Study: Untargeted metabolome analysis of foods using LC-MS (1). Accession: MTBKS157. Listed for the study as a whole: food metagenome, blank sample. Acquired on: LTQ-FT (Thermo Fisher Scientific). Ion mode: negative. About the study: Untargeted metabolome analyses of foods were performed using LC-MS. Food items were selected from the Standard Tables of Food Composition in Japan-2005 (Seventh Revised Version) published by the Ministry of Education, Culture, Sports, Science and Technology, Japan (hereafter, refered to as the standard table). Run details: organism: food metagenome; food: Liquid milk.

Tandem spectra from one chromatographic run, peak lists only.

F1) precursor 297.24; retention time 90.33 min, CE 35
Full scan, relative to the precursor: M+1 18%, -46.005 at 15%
BEGIN PEAKS
    169.139(116)
    171.079(84)
    179.186(38)
    182.974(426)
    185.094(124)
    197.178(82)
    198.043(42)
    225.165(35)
    237.100(36)
    253.311(420)
    261.876(207)
    279.262(999)
END PEAKS

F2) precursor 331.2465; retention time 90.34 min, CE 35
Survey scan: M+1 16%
BEGIN PEAKS
    253.304(37)
    269.173(45)
    271.165(34)
    285.064(54)
    287.220(50)
    295.322(70)
    303.335(37)
    313.232(999)
END PEAKS

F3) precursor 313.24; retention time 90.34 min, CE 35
BEGIN PEAKS
    156.834(36)
    185.119(97)
    213.267(119)
    227.224(65)
    249.133(38)
    251.288(400)
    253.285(540)
    267.253(138)
    277.092(46)
    295.243(999)
END PEAKS

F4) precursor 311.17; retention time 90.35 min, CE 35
BEGIN PEAKS
    169.983(61)
    183.011(999)
    183.981(185)
    197.081(143)
    198.051(34)
    226.073(37)
    239.289(44)
    240.169(44)
    247.184(124)
    249.166(250)
    251.281(35)
    267.264(93)
    274.930(47)
    293.240(387)
END PEAKS

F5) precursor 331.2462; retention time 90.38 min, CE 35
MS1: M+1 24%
BEGIN PEAKS
    197.180(35)
    253.299(153)
    259.078(69)
    271.169(70)
    287.285(101)
    295.243(92)
    303.207(95)
    313.194(999)
    323.004(31)
END PEAKS

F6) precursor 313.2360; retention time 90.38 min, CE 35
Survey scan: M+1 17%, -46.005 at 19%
BEGIN PEAKS
    172.102(50)
    185.120(198)
    185.989(42)
    198.993(37)
    213.240(61)
    235.295(106)
    251.182(999)
    253.209(655)
    255.061(32)
    267.135(200)
    269.191(525)
    295.218(952)
    296.944(62)
END PEAKS

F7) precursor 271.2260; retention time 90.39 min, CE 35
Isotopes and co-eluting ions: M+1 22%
BEGIN PEAKS
    92.889(50)
    94.970(36)
    155.110(33)
    197.083(148)
    216.810(39)
    227.070(373)
    228.984(84)
    234.897(91)
    241.043(68)
    253.214(999)
    253.963(39)
    255.102(163)
    257.092(33)
END PEAKS

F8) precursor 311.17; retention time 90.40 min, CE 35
BEGIN PEAKS
    169.903(44)
    182.955(999)
    184.009(138)
    197.069(62)
    198.060(42)
    247.106(67)
    267.262(86)
    293.148(532)
END PEAKS

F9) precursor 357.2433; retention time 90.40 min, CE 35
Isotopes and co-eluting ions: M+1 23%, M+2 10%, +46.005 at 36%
BEGIN PEAKS
    201.190(35)
    257.215(31)
    271.258(33)
    339.254(999)
    341.323(148)
END PEAKS

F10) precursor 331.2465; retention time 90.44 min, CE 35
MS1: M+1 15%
BEGIN PEAKS
    251.259(147)
    253.281(60)
    255.124(52)
    258.973(40)
    281.061(41)
    287.241(122)
    295.178(115)
    303.372(39)
    313.216(999)
    314.012(71)
    315.234(45)
    317.270(96)
END PEAKS

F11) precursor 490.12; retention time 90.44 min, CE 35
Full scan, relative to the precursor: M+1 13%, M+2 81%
BEGIN PEAKS
    452.240(38)
    454.305(999)
    455.294(33)
END PEAKS

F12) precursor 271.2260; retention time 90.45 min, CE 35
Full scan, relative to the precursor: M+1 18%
BEGIN PEAKS
    145.085(98)
    154.952(33)
    166.922(75)
    201.029(71)
    201.944(32)
    209.129(54)
    210.909(33)
    212.965(32)
    225.204(566)
    227.032(330)
    235.208(79)
    243.802(30)
    251.228(66)
    253.221(999)
    255.160(85)
    256.285(37)
END PEAKS

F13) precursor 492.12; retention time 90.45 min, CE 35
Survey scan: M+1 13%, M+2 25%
BEGIN PEAKS
    447.499(32)
    454.203(501)
    455.209(260)
    456.250(999)
    474.527(31)
    475.459(32)
END PEAKS

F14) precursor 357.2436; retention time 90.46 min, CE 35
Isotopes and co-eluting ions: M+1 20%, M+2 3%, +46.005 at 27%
BEGIN PEAKS
    341.301(999)
    343.233(51)
END PEAKS

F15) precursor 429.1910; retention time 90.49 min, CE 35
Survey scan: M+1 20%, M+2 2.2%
BEGIN PEAKS
    349.344(999)
END PEAKS

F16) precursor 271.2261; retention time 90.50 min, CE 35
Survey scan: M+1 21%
BEGIN PEAKS
    166.915(39)
    209.165(63)
    211.211(47)
    225.163(233)
    227.022(240)
    235.211(71)
    251.208(57)
    253.243(999)
    255.280(118)
END PEAKS

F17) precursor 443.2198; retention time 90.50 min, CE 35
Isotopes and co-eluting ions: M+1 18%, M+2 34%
BEGIN PEAKS
    173.198(53)
    185.887(45)
    196.909(44)
    199.153(41)
    201.929(39)
    214.021(56)
    225.265(46)
    233.278(82)
    275.227(63)
    277.185(51)
    283.206(47)
    287.705(41)
    293.024(184)
    297.217(87)
    299.196(104)
    309.268(54)
    319.292(154)
    327.377(139)
    334.814(52)
    337.176(75)
    339.273(114)
    353.289(594)
    355.334(112)
    367.142(74)
    369.219(41)
    371.031(72)
    374.935(45)
    381.280(108)
    387.272(999)
    388.415(199)
    397.092(74)
    407.196(42)
    407.845(69)
    425.375(537)
    426.088(61)
    438.221(50)
END PEAKS

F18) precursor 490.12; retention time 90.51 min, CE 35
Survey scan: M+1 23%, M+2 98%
BEGIN PEAKS
    452.082(59)
    454.228(999)
    455.164(30)
    471.507(60)
    472.472(54)
END PEAKS

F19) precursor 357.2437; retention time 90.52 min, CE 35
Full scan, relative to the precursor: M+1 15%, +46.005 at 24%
BEGIN PEAKS
    341.285(999)
    343.369(44)
END PEAKS

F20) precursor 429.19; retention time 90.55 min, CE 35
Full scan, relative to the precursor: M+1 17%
BEGIN PEAKS
    349.413(999)
END PEAKS

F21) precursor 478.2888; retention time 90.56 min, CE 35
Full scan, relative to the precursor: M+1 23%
BEGIN PEAKS
    281.287(999)
    282.300(970)
    443.846(33)
    461.322(86)
END PEAKS

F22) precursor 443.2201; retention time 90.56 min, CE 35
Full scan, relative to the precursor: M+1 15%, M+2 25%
BEGIN PEAKS
    156.834(78)
    173.108(36)
    174.951(46)
    213.240(65)
    226.236(35)
    253.139(41)
    257.248(45)
    275.281(67)
    280.352(39)
    285.290(71)
    293.108(454)
    321.174(36)
    324.055(232)
    335.148(119)
    336.191(36)
    339.380(164)
    353.236(636)
    371.197(75)
    373.689(86)
    375.094(42)
    381.466(104)
    382.957(129)
    387.426(999)
    388.476(247)
    389.347(254)
    392.984(33)
    397.335(95)
    400.419(208)
    405.916(58)
    407.197(125)
    407.920(71)
    414.805(85)
    416.415(93)
    425.376(306)
    426.161(135)
END PEAKS

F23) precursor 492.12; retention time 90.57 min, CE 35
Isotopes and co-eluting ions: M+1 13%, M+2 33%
BEGIN PEAKS
    417.734(37)
    445.211(53)
    448.288(38)
    454.282(282)
    455.250(182)
    456.231(999)
    473.463(83)
    474.404(93)
END PEAKS

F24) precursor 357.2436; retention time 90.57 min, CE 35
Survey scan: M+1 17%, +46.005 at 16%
BEGIN PEAKS
    341.379(999)
    343.290(54)
END PEAKS

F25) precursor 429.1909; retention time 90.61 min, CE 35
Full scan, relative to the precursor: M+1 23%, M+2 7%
BEGIN PEAKS
    331.378(31)
    339.345(31)
    349.309(999)
END PEAKS

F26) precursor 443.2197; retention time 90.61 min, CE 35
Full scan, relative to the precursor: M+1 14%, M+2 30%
BEGIN PEAKS
    149.001(43)
    171.024(45)
    179.102(119)
    202.808(34)
    210.908(50)
    231.003(45)
    241.236(56)
    253.315(42)
    276.877(121)
    292.970(579)
    295.337(41)
    304.862(36)
    313.381(42)
    335.405(205)
    346.298(40)
    353.409(526)
    355.303(99)
    369.233(137)
    372.122(40)
    375.044(38)
    383.385(57)
    385.427(182)
    387.280(999)
    388.193(219)
    389.419(163)
    390.480(42)
    397.303(201)
    399.299(35)
    401.298(31)
    405.380(35)
    406.225(97)
    407.256(47)
    424.713(275)
    425.485(680)
END PEAKS

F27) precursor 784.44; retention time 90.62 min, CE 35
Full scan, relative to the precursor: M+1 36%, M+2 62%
BEGIN PEAKS
    439.400(31)
    454.278(999)
    650.629(31)
    706.495(33)
    748.491(278)
END PEAKS

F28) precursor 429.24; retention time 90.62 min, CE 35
BEGIN PEAKS
    349.260(999)
    350.410(31)
    411.260(34)
END PEAKS

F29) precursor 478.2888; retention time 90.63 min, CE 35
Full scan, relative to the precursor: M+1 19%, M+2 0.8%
BEGIN PEAKS
    281.279(999)
    282.247(563)
END PEAKS

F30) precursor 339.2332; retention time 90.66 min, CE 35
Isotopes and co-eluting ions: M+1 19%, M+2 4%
BEGIN PEAKS
    182.957(567)
    184.086(70)
    197.027(82)
    211.152(33)
    255.039(31)
    268.891(42)
    271.326(149)
    276.240(37)
    295.267(108)
    321.217(999)
    322.396(59)
    323.230(479)
END PEAKS

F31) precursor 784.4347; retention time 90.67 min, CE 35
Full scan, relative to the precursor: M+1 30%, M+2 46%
BEGIN PEAKS
    452.102(34)
    454.346(999)
    484.512(38)
    729.850(35)
    739.529(75)
    748.114(81)
    748.791(46)
END PEAKS

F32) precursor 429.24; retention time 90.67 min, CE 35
BEGIN PEAKS
    339.272(44)
    349.306(999)
    350.383(54)
    411.270(49)
END PEAKS

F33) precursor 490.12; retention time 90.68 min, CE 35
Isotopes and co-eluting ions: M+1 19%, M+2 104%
BEGIN PEAKS
    444.349(59)
    452.108(33)
    454.200(999)
    472.357(33)
END PEAKS

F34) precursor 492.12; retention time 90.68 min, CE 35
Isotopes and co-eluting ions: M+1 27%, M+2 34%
BEGIN PEAKS
    251.275(34)
    396.054(36)
    446.338(51)
    454.219(563)
    455.116(345)
    456.317(999)
    457.297(37)
    473.196(69)
    474.133(193)
    475.301(41)
END PEAKS

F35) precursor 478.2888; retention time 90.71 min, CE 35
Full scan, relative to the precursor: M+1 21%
BEGIN PEAKS
    281.282(999)
END PEAKS

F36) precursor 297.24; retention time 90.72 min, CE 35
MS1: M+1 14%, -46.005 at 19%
BEGIN PEAKS
    169.198(82)
    171.040(207)
    182.919(546)
    183.972(202)
    185.067(972)
    197.151(184)
    198.118(31)
    211.799(40)
    233.276(51)
    235.238(46)
    240.094(32)
    251.217(90)
    252.749(42)
    261.840(221)
    269.201(113)
    279.153(999)
    279.857(37)
    281.260(40)
END PEAKS

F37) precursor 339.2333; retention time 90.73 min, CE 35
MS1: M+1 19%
BEGIN PEAKS
    169.941(38)
    182.998(440)
    183.978(68)
    197.036(90)
    255.277(31)
    271.318(59)
    276.932(35)
    285.179(37)
    321.247(999)
    322.244(65)
    323.360(335)
END PEAKS

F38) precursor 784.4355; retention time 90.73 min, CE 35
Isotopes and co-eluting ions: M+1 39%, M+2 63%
BEGIN PEAKS
    454.216(999)
    606.241(38)
    738.064(47)
    747.466(39)
    748.733(93)
    764.949(57)
    766.310(31)
    769.858(37)
END PEAKS

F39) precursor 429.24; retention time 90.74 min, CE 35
BEGIN PEAKS
    349.405(999)
    411.207(45)
END PEAKS

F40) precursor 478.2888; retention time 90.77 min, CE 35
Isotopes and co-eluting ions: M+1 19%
BEGIN PEAKS
    281.317(999)
END PEAKS
